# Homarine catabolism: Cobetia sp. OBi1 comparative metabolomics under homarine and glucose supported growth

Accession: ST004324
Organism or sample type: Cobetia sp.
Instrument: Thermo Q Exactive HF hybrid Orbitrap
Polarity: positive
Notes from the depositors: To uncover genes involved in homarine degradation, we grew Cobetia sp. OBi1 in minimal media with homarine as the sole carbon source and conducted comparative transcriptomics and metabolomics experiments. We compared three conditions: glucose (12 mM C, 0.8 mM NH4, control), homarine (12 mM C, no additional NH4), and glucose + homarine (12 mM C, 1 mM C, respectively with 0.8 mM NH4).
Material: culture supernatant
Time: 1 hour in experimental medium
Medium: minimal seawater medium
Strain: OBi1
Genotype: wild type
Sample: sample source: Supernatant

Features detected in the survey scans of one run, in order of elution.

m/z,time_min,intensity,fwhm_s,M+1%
195.113,2.25,5.2e4,5,-
93.071,2.25,5.1e4,9,-
203.178,2.25,5.1e4,6,-
387.109,2.25,5.1e4,5,-
229.155,2.25,5.1e4,23,-
244.118,2.25,5.0e4,13,-
161.071,2.25,4.6e4,7,-
243.134,2.25,4.4e4,5,-
145.097,2.25,4.4e4,22,-
167.118,2.25,4.0e4,15,-
259.166,2.25,3.9e4,5,-
258.280,2.25,3.8e4,21,-
157.097,2.25,3.5e4,20,-
81.071,2.25,3.5e4,5,-
280.155,2.25,3.4e4,8,-
127.087,2.26,1.4e5,13,-
195.134,2.26,1.3e5,4,-
167.082,2.26,1.2e5,5,-
215.139,2.26,9.9e4,5,-
247.167,2.26,9.0e4,5,-
206.081,2.26,8.7e4,5,-
183.113,2.26,8.7e4,7,-
115.076,2.26,7.8e4,3,-
82.066,2.26,7.3e4,7,-
209.093,2.26,7.0e4,5,-
330.228,2.26,6.8e4,6,-
206.139,2.26,6.8e4,7,-
163.098,2.26,6.3e4,7,-
169.097,2.26,5.5e4,6,-
191.111,2.26,4.9e4,21,-
173.129,2.28,6.3e4,14,-
149.082,2.28,4.3e4,33,-
203.139,2.29,7.7e4,7,-
73.085,2.29,3.0e4,36,-
225.208,2.31,1.2e5,67,-
241.111,2.31,1.0e5,55,-
93.045,2.31,6.2e4,31,-
174.149,2.31,2.4e4,8,-
231.077,2.31,2.0e4,9,-
230.248,2.32,1.1e5,185,-
